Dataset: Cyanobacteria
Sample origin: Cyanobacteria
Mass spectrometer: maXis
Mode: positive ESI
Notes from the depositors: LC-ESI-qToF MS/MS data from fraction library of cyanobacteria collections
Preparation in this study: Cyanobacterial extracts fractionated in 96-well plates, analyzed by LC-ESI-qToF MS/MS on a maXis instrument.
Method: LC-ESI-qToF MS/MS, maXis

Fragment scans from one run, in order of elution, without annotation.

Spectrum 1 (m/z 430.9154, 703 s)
127.144 7
134.863 7
158.960 13
165.090 6
171.082 8
210.946 7
226.952 100
249.105 8
296.987 6
343.191 7
362.924 13
369.131 8
372.227 7
385.363 6
389.162 7
415.248 6
428.237 6
429.170 13
429.245 11
429.314 17

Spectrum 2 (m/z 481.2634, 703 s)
123.079 4
145.967 4
150.965 4
158.967 4
165.090 4
178.116 5
205.011 5
205.086 4
206.087 4
262.103 5
278.890 5
279.153 4
287.262 4
289.117 5
311.002 5
328.107 5
371.118 5
397.090 4
413.210 5
416.384 5
435.354 4
438.465 4
441.294 10
442.286 4
464.510 5
476.794 4
479.179 4
479.214 5
479.401 6
481.262 100

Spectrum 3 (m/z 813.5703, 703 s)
150.122 15
150.161 13
157.096 12
175.072 14
226.952 28
227.944 10
257.108 10
287.161 11
301.211 13
313.270 12
319.220 13
343.199 11
362.932 12
364.237 12
376.232 15
385.237 11
405.186 11
461.239 11
465.450 12
484.334 12
528.417 12
534.264 31
535.271 84
536.274 41
537.277 11
537.921 10
563.397 10
605.761 13
617.476 11
644.532 10
712.526 11
745.493 11
776.569 11
810.552 12
811.546 12
813.567 100

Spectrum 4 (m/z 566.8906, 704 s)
106.070 18
107.069 21
158.963 46
167.065 19
215.027 18
226.950 100
227.956 17
233.099 17
245.116 18
252.880 20
265.963 27
268.303 17
277.082 20
284.301 17
298.302 18
298.973 17
331.741 18
362.927 60
369.387 21
373.203 19
380.296 21
418.160 18
430.909 20
458.960 21
479.292 21
520.813 17
522.559 21
523.551 25
523.688 17
524.366 21
524.576 34
563.302 19
564.442 23
564.613 23
565.284 25
565.365 58

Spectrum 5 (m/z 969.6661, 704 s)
111.125 9
158.965 7
160.073 8
211.146 10
226.951 26
266.968 7
292.225 7
294.933 8
299.025 7
306.184 8
309.204 7
349.199 10
362.922 11
365.115 9
404.221 9
423.923 8
430.923 13
431.918 7
481.273 9
494.570 13
505.081 8
522.595 14
526.563 7
536.615 7
551.064 7
551.419 7
634.864 10
643.452 17
644.452 9
645.454 7
672.386 7
838.844 9
966.981 7
967.670 9
967.870 9
969.666 100

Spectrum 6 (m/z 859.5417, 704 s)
158.962 17
177.005 10
206.095 10
225.149 10
241.064 11
249.913 10
254.068 21
291.188 10
309.267 18
309.292 10
312.200 10
337.230 12
374.315 10
385.194 10
470.915 10
492.277 11
494.562 24
495.567 16
515.237 12
522.049 10
522.595 16
523.599 14
547.211 12
583.315 16
638.307 14
643.461 15
650.361 10
657.497 10
658.462 12
771.629 10
774.507 10
855.602 10
856.736 13
857.571 12
857.660 13
859.539 100

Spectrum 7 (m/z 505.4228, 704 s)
135.078 9
139.070 10
156.137 9
169.143 11
173.074 10
180.133 9
210.112 12
243.940 9
256.300 10
267.782 11
275.127 10
280.198 11
281.168 9
286.982 15
297.093 9
300.986 10
301.176 9
303.131 9
311.202 9
315.161 11
337.142 9
411.263 12
413.274 9
437.239 20
455.809 10
455.958 9
461.333 9
461.384 10
489.195 10
497.306 9
499.568 9
502.268 10
503.242 12
503.286 25
503.433 9
505.421 100

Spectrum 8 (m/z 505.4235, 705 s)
124.083 11
166.086 12
168.072 13
171.071 11
178.114 10
184.886 21
193.086 11
261.121 9
271.324 18
284.327 10
285.335 10
286.914 12
321.243 10
341.302 9
349.220 10
352.807 11
354.664 10
399.250 11
400.257 9
433.243 11
437.235 23
438.243 15
447.072 10
463.241 10
463.395 9
465.325 15
466.300 10
467.332 17
469.352 10
502.289 10
502.365 10
503.199 9
503.437 11
503.499 11
505.422 100

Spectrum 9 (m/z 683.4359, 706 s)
139.116 6
161.183 6
173.087 10
213.117 7
213.161 6
232.176 7
281.071 6
291.195 12
307.181 6
362.928 9
387.252 7
414.955 8
426.216 7
443.242 6
447.917 6
469.353 6
476.898 6
480.382 6
483.329 6
497.359 7
499.341 7
512.565 6
537.380 6
551.087 7
597.316 6
598.328 7
600.487 6
614.457 6
623.509 7
624.469 6
680.518 20
681.338 8
681.425 10
681.468 28
681.503 9
683.431 100

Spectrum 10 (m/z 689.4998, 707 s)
123.096 4
158.962 5
165.128 4
211.143 4
219.056 4
226.953 4
260.038 4
265.163 4
287.019 4
335.211 4
347.189 4
349.201 15
369.326 4
393.301 4
405.314 5
417.151 4
419.961 6
420.875 4
435.250 4
436.933 4
439.170 4
484.347 4
501.393 5
535.292 4
535.426 4
609.445 5
619.435 5
625.379 5
625.484 4
643.496 4
644.507 5
686.453 4
686.516 6
687.372 5
687.471 7
689.495 100

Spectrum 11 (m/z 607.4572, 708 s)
130.987 11
188.124 9
192.103 8
200.956 9
207.088 8
209.117 11
211.120 9
241.178 8
265.967 11
270.983 9
282.197 8
282.308 9
283.323 13
304.984 8
305.144 8
307.125 9
327.207 9
336.926 9
351.187 9
362.921 10
401.929 8
404.913 12
412.312 12
445.218 8
470.322 8
472.990 11
493.549 10
494.544 8
520.576 25
537.883 9
574.328 8
592.001 10
604.303 8
605.473 100
605.599 8
607.448 97

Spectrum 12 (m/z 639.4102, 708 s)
70.990 7
112.052 6
120.048 5
122.096 8
135.124 6
158.964 6
191.103 5
195.099 6
196.096 6
213.111 7
246.114 10
251.161 7
267.114 6
277.171 6
281.172 6
283.270 6
294.932 5
299.004 6
303.120 6
323.186 6
323.226 5
326.310 6
381.204 6
431.923 6
437.166 6
449.373 8
458.311 7
468.404 6
506.379 6
569.320 10
575.488 6
636.490 9
637.236 6
637.359 6
637.492 9
639.405 100

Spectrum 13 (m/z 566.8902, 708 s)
111.043 17
147.039 16
158.964 32
168.171 16
195.077 15
200.096 14
201.131 14
202.091 15
226.953 41
227.127 14
233.123 14
270.266 15
270.322 19
285.228 14
294.938 22
327.174 16
351.164 16
362.927 100
363.930 14
421.234 16
430.912 59
464.523 15
497.386 14
517.321 18
522.565 49
523.510 14
523.571 17
529.030 14
529.827 18
530.833 18
562.839 14
563.487 16
564.606 22
564.824 15
565.275 16
565.315 18

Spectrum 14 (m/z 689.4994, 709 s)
185.130 2
226.949 2
228.135 3
229.123 2
257.103 2
267.260 2
277.174 3
285.177 2
311.275 2
343.058 2
349.196 12
349.309 2
350.197 4
351.201 2
357.189 2
392.316 2
396.280 2
405.222 3
406.223 2
421.213 2
477.323 2
485.362 2
624.333 2
625.610 2
659.473 2
678.643 2
685.459 2
685.549 3
685.654 2
686.457 3
686.511 3
686.568 2
686.970 2
687.399 3
687.516 3
689.496 100

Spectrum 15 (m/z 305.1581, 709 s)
129.980 3
172.103 3
238.901 3
241.737 3
303.107 2
303.149 10
305.158 100

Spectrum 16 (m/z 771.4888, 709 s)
108.078 6
122.093 6
150.066 7
191.031 7
222.088 7
226.949 40
255.211 8
269.148 7
330.193 8
360.142 7
362.921 10
363.033 9
403.364 7
409.108 7
416.318 7
430.913 10
452.512 7
469.925 7
479.348 8
494.555 12
498.900 20
522.597 12
566.886 20
613.253 7
634.868 7
639.422 7
683.495 7
687.444 8
731.994 7
755.557 7
767.613 7
768.672 7
769.477 26
769.526 7
769.667 9
771.488 100

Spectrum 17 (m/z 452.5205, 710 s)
101.095 6
199.095 5
229.276 5
231.085 5
242.285 7
261.079 5
276.793 6
283.218 5
313.700 7
404.184 6
407.335 5
413.338 6
417.330 6
418.310 8
449.399 4
450.205 12
450.402 8
452.517 100

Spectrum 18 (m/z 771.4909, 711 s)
102.129 9
151.070 8
191.100 7
195.096 8
226.951 49
231.170 8
247.158 7
304.046 8
307.212 7
322.171 10
333.155 8
333.944 8
362.109 8
362.922 22
395.132 8
397.006 7
429.175 7
430.915 18
431.318 8
465.307 7
469.908 7
472.379 8
485.398 8
495.035 8
498.900 18
523.436 9
566.885 16
567.907 8
634.869 15
645.527 7
651.452 8
702.874 10
703.501 7
767.589 12
769.413 10
771.485 100

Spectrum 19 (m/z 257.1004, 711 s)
107.124 8
145.100 9
157.043 8
216.167 7
240.156 7
255.119 7
255.176 6
257.098 100

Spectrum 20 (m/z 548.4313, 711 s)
135.008 7
139.111 14
245.085 6
249.105 8
255.230 18
256.242 8
270.161 7
291.198 6
294.307 6
299.251 6
311.293 6
319.134 6
326.266 7
327.267 6
363.155 6
413.274 7
464.887 6
477.780 8
481.262 29
482.284 11
484.299 6
485.336 6
505.358 6
507.813 8
508.777 7
513.304 8
516.357 7
525.191 6
534.412 6
545.365 15
545.427 7
545.532 12
545.586 6
546.380 14
546.563 9
548.429 100

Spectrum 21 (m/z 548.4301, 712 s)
108.076 6
115.076 6
139.114 8
200.099 6
216.926 6
227.202 26
228.196 13
255.230 7
256.233 11
298.247 6
326.265 10
339.206 7
340.284 6
349.183 9
350.750 7
376.165 6
384.269 6
438.336 6
480.116 7
481.258 14
482.265 6
483.265 6
492.539 8
495.262 7
500.324 6
538.576 8
538.871 6
540.499 6
544.569 7
545.406 6
545.457 10
545.531 6
545.581 10
546.394 8
546.508 6
548.427 100

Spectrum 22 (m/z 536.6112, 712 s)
122.089 8
129.988 17
139.112 8
158.954 9
191.100 9
226.216 8
226.950 10
232.142 13
240.264 9
256.268 7
265.959 19
268.949 7
270.250 8
299.286 7
299.317 7
351.213 9
354.375 9
360.369 8
393.342 9
401.928 8
404.328 9
406.195 12
420.226 7
440.719 9
458.936 9
465.209 9
468.223 11
492.547 13
495.536 8
519.478 7
522.599 8
533.309 10
533.417 8
534.320 10
534.454 25
536.610 100

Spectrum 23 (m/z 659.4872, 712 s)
143.029 4
150.139 4
158.959 4
195.099 6
195.119 4
217.967 3
226.946 7
263.157 3
283.164 4
306.155 5
308.230 4
313.309 3
324.010 3
333.203 3
352.901 4
385.178 3
405.237 3
433.301 5
441.396 4
455.273 3
495.257 3
527.275 4
534.091 4
545.289 3
579.496 3
588.466 4
589.403 3
591.497 3
594.303 3
656.519 3
656.556 4
657.209 3
657.366 30
657.505 9
657.588 4
659.484 100

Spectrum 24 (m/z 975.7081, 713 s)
150.127 7
158.967 7
174.136 6
226.952 10
274.095 6
277.218 6
301.203 7
349.190 6
350.206 9
362.928 21
433.164 9
441.957 6
442.296 6
494.568 33
495.562 24
522.597 16
523.595 7
605.907 6
631.501 6
643.454 6
644.448 6
647.542 6
648.478 8
663.496 6
702.856 13
715.435 6
717.451 8
718.462 15
720.474 6
897.559 7
903.553 6
970.678 9
971.670 29
972.681 20
973.695 100
975.706 38

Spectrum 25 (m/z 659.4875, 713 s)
133.093 2
134.096 2
136.107 2
137.102 2
177.010 2
195.103 2
204.065 2
226.951 3
257.116 2
275.222 2
277.194 2
300.213 2
314.165 2
318.164 2
335.193 2
341.265 2
345.175 2
347.196 2
362.922 2
383.235 2
393.216 2
454.343 2
505.510 2
524.823 4
531.490 2
547.355 2
592.402 3
593.547 2
613.553 2
622.460 2
638.507 2
655.497 2
656.490 3
657.371 14
657.506 12
659.484 100

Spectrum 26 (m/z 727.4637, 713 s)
119.095 5
145.097 6
153.090 7
158.964 5
191.105 7
228.960 7
268.958 5
274.061 5
276.115 6
299.124 6
316.119 5
317.887 5
320.862 9
332.200 6
410.329 6
429.328 7
435.220 5
458.327 5
469.261 5
469.300 5
493.146 5
495.580 5
592.805 5
617.400 6
627.161 5
642.395 6
658.512 5
669.441 5
680.522 5
683.432 5
685.437 13
686.460 6
709.309 6
725.495 8
725.641 5
727.459 100

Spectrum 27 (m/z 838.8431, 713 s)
92.982 12
97.089 9
155.029 10
158.961 8
158.984 11
159.964 8
178.092 8
225.142 9
226.951 100
231.097 12
234.188 8
242.121 9
243.147 9
332.026 8
357.176 9
363.915 8
430.914 22
431.916 11
435.287 12
438.303 9
477.254 8
495.560 13
499.909 9
522.604 11
525.428 8
566.887 29
634.867 13
656.537 10
702.856 18
709.446 11
753.409 9
770.857 8
771.483 27
834.555 9
834.598 15
835.465 9

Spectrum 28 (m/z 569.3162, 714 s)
122.093 8
123.114 10
130.043 13
159.065 9
163.147 8
186.998 9
195.144 11
207.107 9
226.949 61
239.089 8
241.057 9
265.980 10
271.152 11
324.285 11
342.306 9
362.923 31
368.175 8
420.887 8
430.285 10
453.208 9
493.553 11
506.584 9
522.380 9
522.565 35
523.566 9
523.609 9
550.554 9
565.429 12
566.356 10
566.438 8
566.622 10
566.835 13
567.293 9
567.329 14
567.560 13
569.312 100

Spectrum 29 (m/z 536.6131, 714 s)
143.143 6
158.959 8
198.994 8
215.258 6
240.285 8
242.217 6
253.275 7
265.179 7
265.961 21
266.276 6
268.303 6
270.248 9
282.311 13
301.182 6
333.170 7
393.216 6
401.932 11
403.200 6
403.280 6
453.152 6
478.544 7
482.495 7
484.521 6
486.741 7
488.406 6
492.559 9
492.793 8
519.523 6
520.497 6
533.446 17
533.543 9
534.364 8
534.445 14
534.553 9
534.586 11
536.611 100

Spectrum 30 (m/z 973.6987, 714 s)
221.158 3
226.950 13
294.939 4
315.219 4
330.171 4
335.217 4
349.199 7
353.231 6
354.228 3
362.924 6
375.169 3
391.279 3
463.364 3
487.157 3
491.229 3
494.564 39
495.564 12
496.563 4
522.598 11
566.886 10
623.497 3
634.877 4
644.463 4
647.483 4
648.499 4
702.873 8
713.424 7
715.432 4
717.454 10
835.792 3
934.675 4
969.662 29
970.668 41
970.780 4
971.660 19
973.690 100

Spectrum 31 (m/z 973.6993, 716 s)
131.080 5
159.115 5
193.119 6
226.949 20
235.066 5
265.964 5
309.277 6
315.104 7
315.219 6
349.196 10
350.203 6
353.226 6
353.256 5
362.924 20
369.195 6
430.912 7
494.564 54
495.565 25
496.440 5
522.582 7
523.596 6
543.329 5
634.439 7
643.444 8
647.473 6
697.280 5
702.858 6
717.463 6
718.466 7
847.803 6
861.623 8
904.568 6
969.664 18
970.674 26
971.669 22
973.689 100

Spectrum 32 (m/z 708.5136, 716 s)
168.026 6
235.130 7
252.269 6
253.072 6
265.959 6
341.214 6
345.199 6
353.203 7
362.935 7
439.203 33
440.201 7
447.248 7
455.291 7
487.162 6
495.263 69
496.267 16
497.274 6
501.923 7
537.246 6
551.234 8
551.327 47
552.334 22
567.906 6
607.383 17
608.393 10
639.396 10
663.448 69
664.462 25
665.453 9
704.451 8
704.541 6
705.445 6
705.482 9
705.803 6
706.566 8
708.509 100

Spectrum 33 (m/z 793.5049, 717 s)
109.030 9
136.110 6
158.964 6
177.132 7
185.011 6
188.047 6
189.047 7
210.146 6
226.943 6
267.290 5
284.968 5
297.165 6
305.178 7
341.210 7
350.161 7
393.148 6
449.300 8
494.558 7
495.057 6
523.591 6
525.224 100
526.224 24
570.454 7
584.720 7
609.410 6
659.462 7
686.438 9
699.498 6
708.429 8
725.521 12
726.346 6
727.457 13
732.533 6
790.551 9
791.563 9
793.496 20

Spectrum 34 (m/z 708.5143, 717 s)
383.143 7
439.203 28
440.204 7
495.265 100
496.270 19
497.270 5
551.327 40
552.332 11
553.326 6
607.388 16
608.392 4
663.454 60
664.452 23
665.462 6
708.510 71

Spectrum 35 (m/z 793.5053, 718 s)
130.158 18
136.111 11
192.100 8
226.948 8
235.024 8
265.965 6
269.119 7
271.062 8
277.069 8
283.011 7
291.182 6
327.286 7
367.832 6
387.209 6
451.177 6
463.773 7
520.218 6
522.597 8
524.130 6
525.223 100
526.228 22
527.237 8
639.143 6
683.450 6
686.448 6
725.516 12
727.470 13
728.488 8
751.620 7
775.477 6
775.610 7
780.528 9
789.610 8
790.626 10
791.556 9
793.511 26

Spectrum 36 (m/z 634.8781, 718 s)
157.086 22
158.962 80
191.109 30
210.121 24
226.950 100
227.951 20
228.949 25
248.211 19
263.158 19
265.962 21
295.944 21
319.217 19
347.240 23
355.208 19
355.317 19
362.927 73
371.188 26
379.288 23
430.915 25
431.915 43
434.197 21
467.290 18
495.577 19
498.901 23
510.913 18
549.397 20
553.296 19
567.448 21
569.306 32
572.528 20
573.452 21
585.449 19
603.305 25
631.379 20
631.490 61
632.495 45

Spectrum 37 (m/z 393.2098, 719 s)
107.964 4
158.966 7
171.123 6
197.193 5
226.955 4
261.131 3
325.976 4
349.187 4
357.353 4
377.174 3
391.194 8
391.285 4
393.210 100

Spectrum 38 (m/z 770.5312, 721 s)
108.084 6
108.107 100
109.108 19
143.048 8
144.026 7
189.136 6
227.006 30
228.015 7
229.011 9
291.295 8
313.197 6
319.243 7
363.019 12
364.024 7
431.017 7
441.380 14
441.874 6
442.109 6
449.274 7
499.031 9
500.035 6
551.458 7
567.029 13
568.030 10
585.589 7
601.315 7
607.534 7
608.595 7
635.033 7
663.647 7
701.582 15
703.021 9
766.755 12
767.618 6
767.723 9
768.739 8

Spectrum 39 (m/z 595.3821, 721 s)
122.126 30
130.024 29
133.115 30
155.103 36
159.001 38
184.930 27
198.138 35
208.195 36
210.210 35
217.153 34
227.009 46
232.143 26
244.150 28
269.225 28
287.215 38
328.384 28
331.182 27
331.265 31
349.270 26
363.015 27
391.000 26
420.470 26
456.433 34
469.358 26
473.437 28
513.360 30
525.424 100
526.431 50
532.487 28
547.399 31
554.505 32
555.589 51
591.732 30
592.551 41
592.617 33
593.501 27

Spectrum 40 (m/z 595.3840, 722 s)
215.193 30
227.063 30
230.233 29
245.272 25
252.993 23
289.230 33
295.079 26
321.013 28
363.125 28
394.103 34
442.977 22
457.056 19
463.082 25
469.487 26
508.537 28
509.530 40
510.514 22
513.483 29
514.494 22
525.545 100
526.547 32
529.572 22
534.840 28
534.873 26
538.859 23
548.630 30
555.670 22
555.736 23
578.836 25
591.769 20
591.908 22
593.624 19
593.655 52
593.771 68
